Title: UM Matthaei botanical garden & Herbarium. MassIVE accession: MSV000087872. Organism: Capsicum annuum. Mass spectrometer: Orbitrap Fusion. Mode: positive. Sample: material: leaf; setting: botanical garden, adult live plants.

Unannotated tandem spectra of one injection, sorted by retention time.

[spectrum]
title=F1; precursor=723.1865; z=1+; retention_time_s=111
1. 261.0284(51.4%)
2. 279.0381(23.5%)
3. 291.0397(12.3%)
4. 321.0483(38.9%)
5. 333.0475(5.6%)
6. 351.0605(8.2%)
7. 381.0706(42.5%)
8. 399.0802(47.5%)
9. 441.0915(100.0%)
10. 441.1493(8.2%)

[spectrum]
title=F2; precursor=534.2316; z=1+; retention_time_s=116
1. 72.0814(4.8%)
2. 89.1079(17.4%)
3. 152.0568(28.4%)
4. 163.0390(18.8%)
5. 234.1123(11.0%)
6. 251.1390(100.0%)
7. 284.0996(2.3%)

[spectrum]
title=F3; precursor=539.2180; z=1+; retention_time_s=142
1. 237.0061(7.0%)
2. 255.0177(3.1%)
3. 289.0856(23.8%)
4. 307.0963(100.0%)
5. 325.1062(3.1%)
6. 363.0162(4.1%)
7. 381.0277(4.6%)
8. 451.1174(39.7%)
9. 469.1285(2.5%)
10. 539.2161(19.3%)

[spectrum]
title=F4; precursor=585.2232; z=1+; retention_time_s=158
1. 237.0070(6.4%)
2. 255.0189(2.2%)
3. 289.0855(9.3%)
4. 307.0966(19.9%)
5. 325.1042(7.7%)
6. 335.0911(100.0%)
7. 353.1017(77.3%)
8. 395.1494(4.0%)
9. 451.1145(2.5%)
10. 539.2195(2.7%)

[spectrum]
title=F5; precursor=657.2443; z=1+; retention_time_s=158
1. 289.0872(9.3%)
2. 307.0967(81.0%)
3. 325.1070(100.0%)
4. 339.1216(4.4%)
5. 356.0012(3.5%)
6. 407.1128(5.4%)
7. 432.0591(3.9%)
8. 451.1179(13.7%)
9. 539.2194(20.9%)
10. 550.2752(4.2%)

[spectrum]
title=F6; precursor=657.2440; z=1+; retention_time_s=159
1. 168.1309(3.9%)
2. 181.1303(5.2%)
3. 289.0858(8.6%)
4. 307.0964(85.8%)
5. 325.1069(100.0%)
6. 339.1219(5.9%)
7. 389.2955(4.5%)
8. 407.1113(10.0%)
9. 451.1172(8.0%)
10. 539.2175(18.2%)

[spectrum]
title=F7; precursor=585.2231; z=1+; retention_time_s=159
1. 237.0075(6.8%)
2. 289.0859(11.4%)
3. 307.0963(17.2%)
4. 325.1089(6.1%)
5. 335.0912(100.0%)
6. 336.3459(2.1%)
7. 353.1017(74.5%)
8. 395.1489(3.7%)
9. 539.2166(2.1%)

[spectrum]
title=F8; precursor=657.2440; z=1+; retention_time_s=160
1. 135.9560(5.9%)
2. 234.1154(6.8%)
3. 272.9841(7.0%)
4. 289.0877(11.4%)
5. 292.9552(5.9%)
6. 307.0966(85.6%)
7. 325.1068(100.0%)
8. 407.1128(9.0%)
9. 423.8348(6.3%)
10. 539.2184(18.3%)

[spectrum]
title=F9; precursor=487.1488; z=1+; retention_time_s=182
1. 158.9965(28.6%)
2. 177.0073(18.8%)
3. 219.0179(10.4%)
4. 279.0902(9.3%)
5. 321.1006(67.7%)
6. 339.1114(100.0%)
7. 381.1213(31.2%)
8. 441.1427(54.9%)
9. 459.1527(53.9%)
10. 487.1477(31.9%)

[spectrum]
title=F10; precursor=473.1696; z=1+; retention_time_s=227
1. 158.9966(4.2%)
2. 249.0797(57.0%)
3. 265.1111(6.4%)
4. 267.0900(16.2%)
5. 283.1214(9.4%)
6. 307.1215(100.0%)
7. 325.1327(27.9%)
8. 367.1417(4.5%)
9. 427.1635(20.4%)
10. 473.1679(16.3%)

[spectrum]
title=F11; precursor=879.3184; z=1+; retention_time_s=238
1. 231.0649(30.3%)
2. 351.0861(39.6%)
3. 357.1327(11.7%)
4. 383.1122(100.0%)
5. 392.1118(24.9%)
6. 412.1421(6.8%)
7. 429.1182(6.9%)
8. 518.1812(28.6%)
9. 546.1750(44.8%)
10. 681.2433(8.3%)

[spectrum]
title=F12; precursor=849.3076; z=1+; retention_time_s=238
1. 162.0550(6.8%)
2. 231.0654(48.5%)
3. 321.0744(22.7%)
4. 327.1227(12.7%)
5. 353.1020(100.0%)
6. 371.1108(6.3%)
7. 392.1118(13.5%)
8. 488.1711(40.6%)
9. 516.1676(16.2%)
10. 678.2163(18.5%)

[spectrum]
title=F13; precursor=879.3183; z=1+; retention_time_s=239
1. 231.0653(31.1%)
2. 351.0858(43.4%)
3. 357.1339(10.8%)
4. 383.1121(100.0%)
5. 392.1122(25.0%)
6. 411.1069(5.8%)
7. 412.1402(7.1%)
8. 518.1812(28.6%)
9. 546.1755(44.1%)
10. 681.2429(9.8%)

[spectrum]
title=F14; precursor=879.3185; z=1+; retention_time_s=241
1. 231.0648(27.3%)
2. 351.0859(45.6%)
3. 357.1347(12.9%)
4. 383.1124(100.0%)
5. 392.1123(24.8%)
6. 411.1072(11.6%)
7. 412.1363(11.1%)
8. 518.1813(27.4%)
9. 546.1766(52.0%)
10. 681.2443(11.1%)

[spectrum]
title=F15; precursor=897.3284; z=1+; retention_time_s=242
1. 231.0653(41.2%)
2. 300.1232(21.4%)
3. 351.0862(47.2%)
4. 382.1283(27.5%)
5. 383.1126(100.0%)
6. 392.1127(29.7%)
7. 411.1075(21.5%)
8. 429.1182(24.2%)
9. 518.1809(31.1%)
10. 546.1759(67.9%)

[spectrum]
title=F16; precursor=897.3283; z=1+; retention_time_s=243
1. 231.0654(34.3%)
2. 351.0859(37.2%)
3. 357.1326(14.5%)
4. 382.1282(18.9%)
5. 383.1126(100.0%)
6. 392.1121(20.2%)
7. 411.1074(13.2%)
8. 429.1187(15.2%)
9. 518.1816(20.6%)
10. 546.1753(57.4%)

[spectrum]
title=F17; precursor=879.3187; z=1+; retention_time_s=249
1. 231.0644(27.9%)
2. 351.0864(55.9%)
3. 356.2182(6.8%)
4. 357.1325(7.3%)
5. 371.0610(6.2%)
6. 383.1129(100.0%)
7. 392.1121(9.7%)
8. 412.1377(10.0%)
9. 518.1817(14.7%)
10. 546.1749(15.4%)

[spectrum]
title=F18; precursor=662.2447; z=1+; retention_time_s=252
1. 116.8579(5.0%)
2. 123.0232(5.1%)
3. 156.1022(74.5%)
4. 164.8565(5.1%)
5. 207.0646(28.9%)
6. 264.9083(5.0%)
7. 294.1354(19.4%)
8. 387.1303(5.4%)
9. 597.2440(6.9%)
10. 662.2430(100.0%)

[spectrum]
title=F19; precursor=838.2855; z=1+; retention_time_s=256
1. 231.0653(62.1%)
2. 286.0731(14.1%)
3. 300.1234(32.4%)
4. 351.0860(47.7%)
5. 382.1285(31.9%)
6. 383.1123(100.0%)
7. 385.1288(14.4%)
8. 392.1128(35.8%)
9. 518.1812(33.8%)
10. 546.1758(56.5%)

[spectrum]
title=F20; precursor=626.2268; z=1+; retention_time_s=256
1. 88.0399(24.9%)
2. 121.0288(7.2%)
3. 122.0271(51.0%)
4. 177.1270(10.1%)
5. 205.1220(47.2%)
6. 237.0931(6.2%)
7. 239.1102(8.3%)
8. 283.0798(6.0%)
9. 308.1326(6.3%)
10. 326.1417(100.0%)

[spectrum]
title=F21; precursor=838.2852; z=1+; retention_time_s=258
1. 231.0645(54.3%)
2. 286.0737(12.2%)
3. 300.1241(41.6%)
4. 351.0865(50.8%)
5. 382.1290(31.9%)
6. 383.1124(100.0%)
7. 392.1122(36.9%)
8. 411.1049(15.0%)
9. 518.1801(32.0%)
10. 546.1776(51.2%)

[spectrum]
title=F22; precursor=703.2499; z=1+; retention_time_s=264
1. 231.0651(39.0%)
2. 309.0740(8.0%)
3. 337.0706(29.6%)
4. 343.1163(8.7%)
5. 369.0967(100.0%)
6. 392.1112(8.7%)
7. 398.1234(7.7%)
8. 415.1032(7.2%)
9. 504.1647(19.0%)
10. 532.1602(28.9%)

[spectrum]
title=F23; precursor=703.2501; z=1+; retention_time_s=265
1. 231.0653(38.8%)
2. 309.0765(7.6%)
3. 337.0703(28.4%)
4. 343.1176(10.0%)
5. 369.0967(100.0%)
6. 392.1114(8.3%)
7. 398.1248(8.5%)
8. 415.1006(7.3%)
9. 504.1655(17.6%)
10. 532.1602(36.7%)

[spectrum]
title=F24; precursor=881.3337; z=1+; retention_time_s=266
1. 121.0651(18.2%)
2. 231.0650(42.7%)
3. 351.0862(57.2%)
4. 357.1335(14.6%)
5. 383.1126(100.0%)
6. 394.1281(23.3%)
7. 429.1186(18.2%)
8. 520.1967(43.0%)
9. 546.1769(26.0%)
10. 548.1903(32.0%)

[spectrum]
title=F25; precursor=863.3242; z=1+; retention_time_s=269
1. 231.0654(23.5%)
2. 351.0861(48.9%)
3. 357.1324(15.1%)
4. 383.1122(100.0%)
5. 392.1113(10.6%)
6. 394.1299(8.2%)
7. 520.1959(42.9%)
8. 546.1768(18.4%)
9. 548.1914(24.3%)
10. 683.2585(16.0%)

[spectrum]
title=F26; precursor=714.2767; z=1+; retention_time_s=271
1. 81.0341(49.6%)
2. 167.0702(100.0%)
3. 173.0599(34.5%)
4. 205.0858(49.9%)
5. 217.0859(51.8%)
6. 235.0965(69.7%)
7. 307.0963(58.2%)
8. 339.1229(29.6%)
9. 371.1481(40.6%)
10. 552.2216(28.8%)

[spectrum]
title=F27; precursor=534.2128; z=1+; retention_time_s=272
1. 121.0653(5.7%)
2. 247.0761(4.6%)
3. 251.1072(4.8%)
4. 264.0782(7.5%)
5. 279.1016(46.7%)
6. 307.0962(100.0%)
7. 311.1270(14.0%)
8. 339.1227(26.9%)
9. 356.1256(4.6%)
10. 371.1494(20.5%)

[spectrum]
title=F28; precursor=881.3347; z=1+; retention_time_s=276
1. 121.0649(29.2%)
2. 231.0650(67.3%)
3. 300.1227(22.0%)
4. 351.0861(64.6%)
5. 357.1328(22.8%)
6. 383.1123(100.0%)
7. 394.1289(44.2%)
8. 520.1964(44.3%)
9. 546.1765(20.7%)
10. 548.1921(71.7%)

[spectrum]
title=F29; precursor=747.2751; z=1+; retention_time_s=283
1. 231.0652(31.5%)
2. 351.0861(56.8%)
3. 357.1340(12.6%)
4. 383.1122(100.0%)
5. 392.1132(16.3%)
6. 412.1419(9.3%)
7. 422.1262(8.0%)
8. 546.1747(11.7%)
9. 548.1929(9.0%)
10. 576.1865(18.3%)

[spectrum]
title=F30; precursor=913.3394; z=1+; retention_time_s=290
1. 82.8723(6.4%)
2. 336.3289(8.1%)
3. 351.0858(18.4%)
4. 364.1118(6.9%)
5. 367.1183(8.7%)
6. 381.0959(8.7%)
7. 383.1122(100.0%)
8. 518.1807(56.4%)
9. 531.1641(9.7%)
10. 886.3965(6.5%)
